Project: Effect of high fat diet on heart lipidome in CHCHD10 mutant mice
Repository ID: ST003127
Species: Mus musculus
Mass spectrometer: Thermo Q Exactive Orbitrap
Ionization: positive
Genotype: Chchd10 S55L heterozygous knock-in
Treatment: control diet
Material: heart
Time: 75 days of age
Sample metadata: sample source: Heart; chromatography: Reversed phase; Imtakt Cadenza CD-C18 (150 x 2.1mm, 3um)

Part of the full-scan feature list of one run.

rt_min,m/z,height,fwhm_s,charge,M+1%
5.21,754.5291,4.0e5,8,1,30
5.21,1109.6510,3.4e5,6,-,-
5.21,296.2575,2.4e5,5,-,-
5.21,452.2760,2.4e5,6,-,-
5.23,596.3329,2.3e6,8,1,38
5.23,385.2726,1.9e6,7,1,35
5.23,1069.6230,9.4e5,6,1,72
5.23,1091.6042,8.3e5,5,1,49
5.23,1073.5580,4.4e5,6,-,-
5.23,651.2981,3.2e5,6,-,-
5.23,532.2793,3.1e5,9,-,-
5.23,580.2109,2.5e5,8,-,-
5.23,634.3075,2.1e5,8,-,-
5.25,668.4927,2.3e6,8,1,40
5.25,570.2557,9.1e5,9,1,22
5.25,516.3050,8.0e5,10,1,27
5.27,710.5032,4.5e5,13,1,48
5.27,670.3237,3.5e5,6,-,-
5.33,624.4660,1.9e6,8,1,34
5.33,1085.6523,5.5e5,8,1,70
5.33,645.2997,4.9e5,7,-,-
5.33,620.2631,3.9e5,7,-,-
5.35,1061.6509,2.8e6,5,1,57
5.35,1063.6675,1.8e6,8,1,63
5.35,363.2881,1.2e6,7,1,15
5.35,623.3183,6.9e5,7,-,-
5.35,512.3344,6.2e5,8,-,-
5.35,610.3079,6.0e5,8,-,-
5.35,651.4077,4.4e5,8,-,-
5.35,605.3066,3.7e5,7,-,-
5.37,502.3269,1.3e6,9,-,-
5.37,1045.6227,8.7e5,8,1,69
5.37,666.4766,7.3e5,9,1,22
5.37,627.2974,6.9e5,9,-,-
5.37,604.2909,5.6e5,8,-,-
5.37,1089.5853,3.5e5,8,-,-
5.37,318.2994,3.2e5,9,-,-
5.37,622.2623,3.0e5,10,-,-
5.39,580.4395,1.5e6,7,1,41
5.39,1021.6209,7.0e5,6,1,63
5.41,610.3487,3.7e6,7,1,41
5.41,592.3367,1.0e6,6,1,31
5.41,399.2493,7.7e5,7,-,-
5.41,622.4513,6.8e5,9,1,40
5.41,1067.6035,5.7e5,9,1,71
5.41,1027.5741,3.7e5,5,-,-
5.41,608.3099,3.6e5,6,-,-
5.41,1044.6077,3.5e5,6,-,-
5.43,524.2734,3.0e6,8,1,36
5.43,361.2726,1.9e6,7,1,21
5.43,572.3334,1.6e6,7,1,32
5.43,452.2756,9.1e5,8,1,29
5.43,540.2479,6.0e5,6,1,21
5.43,1003.5747,3.8e5,5,-,-
5.43,366.3357,3.0e5,5,-,-
5.43,492.3666,2.5e5,8,-,-
5.43,754.5286,2.4e5,7,-,-
5.45,554.2864,3.2e6,7,-,-
5.45,536.4147,9.3e5,7,1,33
5.45,546.2559,5.8e5,7,-,-
5.45,576.2686,4.1e5,7,1,33
5.45,501.3772,3.0e5,6,-,-
5.45,279.1584,2.1e5,13,-,-
5.47,578.4252,4.8e5,8,1,35
5.49,339.2886,6.9e5,8,-,-
5.49,326.3772,6.8e5,8,1,27
5.49,338.2293,4.9e5,7,-,-
5.49,316.2474,4.8e5,8,-,-
5.50,655.3144,8.8e5,8,1,43
5.50,492.3882,4.2e5,6,-,-
5.50,457.3513,3.3e5,6,-,-
5.50,672.3414,2.9e5,6,-,-
5.50,281.2943,2.5e5,8,-,-
5.52,555.2909,1.7e6,11,1,20
5.52,573.3021,8.0e5,6,1,32
5.52,595.2841,4.1e5,9,-,-
5.52,766.5284,2.9e5,8,-,-
5.52,786.5974,2.8e5,6,-,-
5.52,788.6128,2.8e5,11,-,-
5.52,468.3880,2.4e5,14,-,-
5.54,500.2734,2.7e6,7,1,31
5.54,337.2727,2.1e6,7,1,27
5.54,1039.6693,1.9e6,6,1,63
5.54,997.6214,5.2e5,6,1,67
5.54,522.2566,4.9e5,8,-,-
5.54,502.3285,4.9e5,7,-,-
5.54,862.5546,4.0e5,5,-,-
5.54,343.2233,3.3e5,6,1,22
5.54,955.5760,2.2e5,5,1,93
5.54,642.2466,2.1e5,8,-,-
5.56,303.2311,1.3e6,8,1,29
5.56,468.3675,7.2e5,9,1,31
5.56,548.3331,6.8e5,7,1,39
5.56,1061.6511,6.3e5,6,1,51
5.56,627.2980,5.9e5,7,1,20
5.56,534.3979,4.0e5,9,1,46
5.56,1019.6048,3.8e5,7,-,-
5.56,307.2624,2.7e5,15,-,-
5.56,503.3318,2.7e5,8,-,-
5.56,662.2779,2.4e5,9,-,-
5.58,586.3488,3.3e6,7,1,34
5.58,528.3080,1.1e6,7,1,33
5.58,508.3386,8.2e5,7,1,25
5.58,470.3836,5.0e5,6,-,-
5.58,722.5041,3.0e5,7,1,34
5.58,550.2886,2.4e5,8,-,-
5.58,516.2475,2.3e5,8,-,-
5.58,608.3309,2.1e5,5,-,-
5.60,498.2819,2.8e5,8,-,-
5.60,490.3722,2.6e5,7,1,44
5.60,552.2675,2.4e5,5,-,-
5.62,482.3233,1.7e6,8,1,28
5.62,398.3256,1.4e6,11,1,28
5.62,450.3567,1.3e6,8,1,35
5.62,530.2861,9.6e5,7,1,32
5.62,474.3575,3.6e5,6,1,32
5.62,678.4765,3.3e5,9,1,27
5.64,284.3304,2.7e6,8,1,20
5.64,882.6118,2.5e5,6,1,52
5.64,888.6238,2.0e5,7,1,51
5.68,581.3073,1.2e6,7,1,31
5.68,599.3179,9.6e5,7,1,28
5.68,584.3100,8.5e5,7,1,31
5.68,621.3002,6.4e5,7,1,32
5.68,758.0274,3.3e5,6,-,-
5.68,385.1771,3.3e5,19,-,-
5.68,838.5869,2.0e5,7,1,46
5.70,592.3361,2.0e6,7,1,33
5.70,608.3099,7.6e5,7,1,28
5.70,844.5970,4.1e5,7,1,44
5.70,634.4508,2.7e5,11,1,56
5.70,612.3647,2.2e5,6,-,-
5.72,339.2886,3.6e6,8,1,21
5.72,533.2841,1.3e6,8,1,31
5.72,584.3311,3.9e5,6,1,39
5.72,664.4287,2.4e5,8,1,52
5.72,524.2973,2.3e5,9,1,31
5.74,596.3698,1.6e6,7,1,36
5.74,511.3025,1.0e6,7,1,25
5.74,800.5712,7.1e5,8,1,39
5.74,493.2915,4.2e5,8,1,26
5.74,555.2661,3.5e5,9,1,34
5.74,556.3021,2.4e5,6,1,21
5.74,590.4255,2.3e5,10,1,45
5.76,506.2871,2.1e5,7,1,34
5.78,485.2865,1.1e6,8,1,25
5.78,467.2761,1.0e6,8,1,29
5.78,507.2688,9.2e5,7,1,24
5.78,313.2730,9.0e5,8,1,21
5.78,449.2653,4.7e5,7,1,27
5.78,529.2510,2.9e5,7,1,19
5.80,756.5452,1.1e6,8,1,45
5.80,508.3390,7.9e5,10,1,27
5.80,515.3831,4.9e5,7,1,34
5.82,302.3047,4.5e6,8,1,18
5.82,284.2942,9.6e5,8,1,20
5.84,598.3493,2.7e5,8,1,30
5.86,712.5191,1.7e6,7,1,41
5.86,504.3077,1.1e6,8,1,31
5.86,450.3569,9.9e5,10,1,29
5.88,550.2895,1.1e6,8,1,32
5.88,402.3572,3.4e5,7,1,26
5.88,572.2719,3.3e5,8,1,35
5.88,387.2886,2.9e5,7,1,25
5.92,518.3210,3.5e6,7,1,26
5.92,668.4930,2.1e6,7,1,39
5.92,534.2948,8.9e5,7,1,26
5.92,342.3359,4.4e5,8,1,23
5.92,476.3729,3.2e5,7,1,36
5.94,270.3149,1.5e6,8,1,20
5.94,478.3273,2.1e5,6,-,-
5.96,776.5717,2.6e5,10,1,57
5.96,702.5347,2.5e5,26,1,45
5.96,329.2104,2.5e5,6,1,31
5.96,319.2238,2.4e5,8,-,-
5.98,624.4669,2.3e6,7,1,35
5.98,393.2967,2.8e5,30,1,25
5.98,612.3644,2.7e5,10,1,42
5.98,754.3360,2.3e5,6,1,64
5.98,454.3731,2.1e5,6,-,-
6.00,256.2992,1.1e6,10,1,22
6.00,594.3520,4.7e5,7,1,35
6.00,588.3649,4.2e5,8,1,36
6.00,732.5452,4.1e5,10,-,-
6.00,506.3595,2.9e5,7,1,40
6.04,368.3515,1.3e6,8,-,-
6.04,556.3025,3.2e5,8,-,-
6.04,360.3616,3.1e5,9,1,24
6.06,444.3672,3.4e6,12,1,30
6.06,580.4407,1.7e6,8,1,33
6.06,664.2945,4.6e5,5,-,-
6.06,645.2884,3.3e5,5,-,-
6.08,612.3231,1.0e6,5,1,24
6.08,629.3137,1.0e6,6,1,33
6.08,552.3832,4.8e5,6,-,-
6.08,868.5970,2.2e5,6,-,-
6.10,1065.6823,2.5e6,6,1,72
6.10,462.2966,9.0e5,7,-,-
6.10,1050.7445,6.4e5,3,-,-
6.10,614.4820,5.7e5,27,-,-
6.10,606.3063,4.8e5,6,-,-
6.10,688.5191,4.5e5,8,-,-
6.12,504.3425,8.9e5,12,-,-
6.12,644.4930,6.3e5,8,1,39
6.12,580.3597,5.3e5,14,-,-
6.12,778.9927,4.8e5,7,-,-
6.14,758.5673,3.2e6,5,-,-
6.14,536.4151,1.6e6,7,1,19
6.14,1055.6421,1.1e6,7,1,55
6.14,399.3572,3.3e5,6,-,-
6.14,313.2729,2.9e5,7,-,-
6.14,746.5610,2.7e5,32,-,-
6.15,478.3276,2.3e6,9,1,32
6.15,1029.6247,2.0e6,7,1,55
6.15,1027.1606,8.2e5,5,-,-
6.15,1098.6280,6.6e5,5,-,-
6.15,651.4440,6.2e5,6,-,-
6.15,524.3351,4.8e5,5,-,-
6.15,524.2999,3.2e5,7,-,-
6.17,603.2979,1.2e6,8,-,-
6.17,765.9857,8.7e5,5,2,115
6.17,596.2621,5.7e5,8,-,-
6.17,1014.1537,5.6e5,5,-,-
6.19,452.3721,1.6e6,7,1,27
6.19,586.3076,1.5e6,9,1,23
6.19,530.3225,1.1e6,8,-,-
6.19,515.3126,8.6e5,7,-,-
6.19,580.2913,8.1e5,7,-,-
6.19,492.3887,6.9e5,7,-,-
6.19,594.3746,6.9e5,13,1,43
6.19,659.2484,5.6e5,6,-,-
6.19,638.2762,4.2e5,7,-,-
6.19,627.4073,3.8e5,8,-,-
6.19,571.4599,2.2e5,12,-,-
6.21,470.3828,2.5e6,13,1,34
6.23,600.4667,8.7e5,9,-,-
6.23,674.4374,5.6e5,12,-,-
6.25,1046.7105,3.6e6,6,1,54
6.25,1023.7224,5.5e5,6,-,-
6.27,1079.7704,3.9e6,6,1,66
6.27,1056.7827,1.0e6,6,-,-
6.27,619.3662,8.8e5,8,-,-
6.27,1088.7009,4.4e5,6,-,-
6.27,812.5548,4.0e5,5,-,-
6.29,1043.7014,2.6e6,6,1,57
6.29,570.3527,1.2e6,12,-,-
6.29,527.3852,1.1e6,8,-,-
6.29,346.3324,1.1e6,7,-,-
6.29,550.3495,8.5e5,8,-,-
6.29,636.3575,8.4e5,7,-,-
6.29,566.3475,6.8e5,9,-,-
6.29,486.3447,6.4e5,6,-,-
6.29,1078.7637,6.0e5,5,-,-
6.29,510.3365,5.5e5,5,-,-
6.29,1095.7445,3.9e5,6,-,-
6.29,838.5862,3.8e5,8,-,-
6.31,1072.7269,3.4e6,8,1,52
6.31,286.3097,1.7e6,8,1,24
6.31,1065.6824,9.3e5,7,1,73
6.31,546.3416,8.3e5,7,-,-
6.31,420.3313,6.9e5,80,-,-
6.31,684.5041,5.7e5,7,-,-
6.31,1008.6976,5.5e5,5,-,-
6.31,1030.6779,5.3e5,6,1,36
6.31,503.2931,4.5e5,6,-,-
6.31,522.4072,3.9e5,12,-,-
6.31,1071.7195,2.9e5,7,-,-
6.33,556.4404,9.1e5,8,1,26
6.33,522.3218,7.9e5,8,-,-
6.33,339.2884,7.4e5,8,1,25
6.33,612.3228,4.8e5,7,-,-
6.33,372.3462,4.4e5,9,-,-
6.33,1015.7414,3.3e5,7,-,-
6.33,794.5610,3.1e5,7,-,-
6.33,523.3986,2.9e5,10,-,-
6.33,783.5716,2.9e5,7,-,-
6.35,982.6825,1.2e6,7,1,44
6.35,1004.6640,1.1e6,6,1,55
6.35,997.6217,8.1e5,6,1,55
6.35,975.6394,7.8e5,6,1,51
6.35,1026.6456,4.5e5,6,-,-
6.35,730.5292,4.3e5,7,1,47
6.35,505.3453,3.1e5,7,-,-
6.35,586.3250,2.7e5,3,-,-
6.35,692.3087,2.2e5,10,-,-
6.35,606.3059,2.2e5,12,-,-
6.37,907.5766,1.1e6,6,1,47
6.37,436.2813,1.1e6,8,1,29
6.37,313.2729,9.6e5,8,1,23
6.37,929.5570,7.7e5,5,1,50
6.37,463.1298,4.4e5,7,1,40
6.37,445.1199,3.5e5,6,-,-
6.37,371.1004,3.4e5,7,-,-
6.37,480.1567,3.2e5,7,-,-
6.37,341.1078,2.8e5,6,-,-
6.37,951.5401,2.7e5,5,-,-
6.37,583.2340,2.2e5,7,-,-
6.39,498.2556,1.4e6,7,1,20
6.39,492.2477,6.4e5,9,1,34
6.39,414.3567,3.4e5,7,-,-
6.39,514.2301,3.0e5,6,-,-
6.39,598.3852,2.7e5,6,-,-
6.39,558.3175,2.6e5,6,-,-
6.39,538.2431,2.4e5,6,-,-
6.41,512.4150,8.5e5,9,1,31
6.41,372.2892,3.6e5,8,1,33
6.41,496.3984,2.4e5,11,1,47
6.43,686.5033,6.8e5,7,1,35
6.43,415.3883,2.2e5,12,1,36
6.45,392.3125,9.9e5,9,1,21
6.45,546.3554,3.5e5,16,-,-
6.45,638.4382,2.5e5,8,1,26
6.45,984.5996,2.1e5,5,1,48
6.45,808.5806,2.0e5,18,-,-
6.47,940.6356,7.3e5,7,1,56
6.47,408.2864,6.2e5,9,1,33
6.47,962.6177,5.0e5,6,1,41
6.47,586.3469,4.8e5,7,1,22
6.47,584.4710,2.2e5,12,-,-
6.47,622.4056,2.1e5,11,-,-
6.47,635.4512,2.1e5,25,-,-
6.47,414.3684,2.0e5,8,-,-
6.48,538.3492,3.4e6,8,1,31
6.48,540.3654,1.8e6,8,1,27
6.48,531.3151,1.6e6,9,1,32
6.48,666.4322,1.1e6,8,1,35
6.48,562.3475,4.5e5,8,1,32
6.48,1037.7241,4.3e5,6,1,37
6.48,688.4136,2.8e5,8,1,40
6.48,756.5454,2.7e5,7,1,38
6.48,543.2714,2.7e5,9,-,-
6.48,746.5612,2.7e5,13,1,38
6.48,354.3358,2.5e5,11,-,-
6.48,1039.6383,2.4e5,6,-,-
6.48,560.3310,2.4e5,8,-,-
6.48,440.3722,2.1e5,8,-,-
6.48,309.3256,2.0e5,8,-,-
6.48,593.2862,2.0e5,8,-,-
6.50,486.3453,4.0e6,8,-,-
6.50,973.6952,4.0e6,7,1,52
6.50,525.3078,2.4e6,8,-,-
6.50,336.3252,2.1e6,8,1,21
6.50,995.6772,2.0e6,6,1,42
6.50,469.3407,1.3e6,8,1,23
6.50,988.6323,1.2e6,7,1,54
6.50,346.3325,1.1e6,7,1,24
6.50,376.3177,9.5e5,8,1,24
6.50,468.3886,8.1e5,10,1,24
6.50,642.4771,7.7e5,8,1,45
6.50,1017.6567,7.3e5,7,1,54
6.50,1030.6791,7.0e5,6,1,51
6.50,508.3267,6.9e5,8,-,-
6.50,1008.6978,6.3e5,7,1,56
6.50,1010.6136,6.1e5,7,-,-
6.50,392.2909,4.3e5,7,-,-
6.50,319.2988,4.2e5,8,1,28
6.50,1015.7419,4.2e5,6,1,47
6.50,972.6890,3.7e5,8,-,-
6.50,547.2897,3.2e5,8,-,-
6.50,994.6715,2.3e5,6,-,-
6.50,1011.6525,2.3e5,5,-,-
6.50,1023.6347,2.1e5,6,-,-
6.52,966.6510,3.1e6,7,1,52
6.52,570.3525,1.2e6,8,1,33
6.52,959.6066,7.7e5,6,1,49
6.52,462.2968,6.3e5,9,1,26
6.52,981.5880,5.0e5,5,1,40
6.52,1001.6534,2.0e5,6,-,-
6.52,399.3937,2.0e5,7,-,-
6.54,518.2646,1.2e6,7,1,24
6.54,524.2717,8.4e5,9,1,22
6.54,586.3266,3.8e5,9,1,26
6.56,502.3256,2.3e6,7,1,30
6.56,532.3365,3.8e5,8,1,25
6.56,1131.6433,3.5e5,8,1,58
6.56,712.5190,2.6e5,10,1,61
6.58,1109.6597,1.2e6,7,1,58
6.58,1087.6773,1.0e6,7,1,65
6.58,511.3579,9.4e5,9,-,-
6.58,518.3002,9.2e5,8,1,24
6.58,1102.6138,7.6e5,7,1,70
6.58,1080.6340,6.9e5,7,1,59
6.58,600.3493,2.7e5,7,-,-
6.60,341.3042,2.8e6,9,1,23
6.60,639.2876,9.3e5,8,1,33
6.60,598.4514,7.9e5,8,1,28
6.60,565.3125,7.5e5,8,1,30
6.60,618.3602,3.7e5,8,1,39
6.60,702.5349,3.3e5,12,1,46
6.60,898.1473,2.9e5,6,-,-
6.60,661.2702,2.7e5,9,1,44
6.60,1124.5949,2.5e5,8,-,-
6.60,537.3738,2.3e5,9,-,-
6.60,543.4145,2.1e5,7,-,-
6.62,645.2975,1.5e6,9,1,29
6.62,312.3618,3.9e5,8,-,-
6.62,476.3211,2.4e5,58,-,-
6.62,826.5875,2.4e5,8,1,46
6.62,730.2751,2.3e5,7,-,-
6.62,654.2446,2.3e5,9,1,68
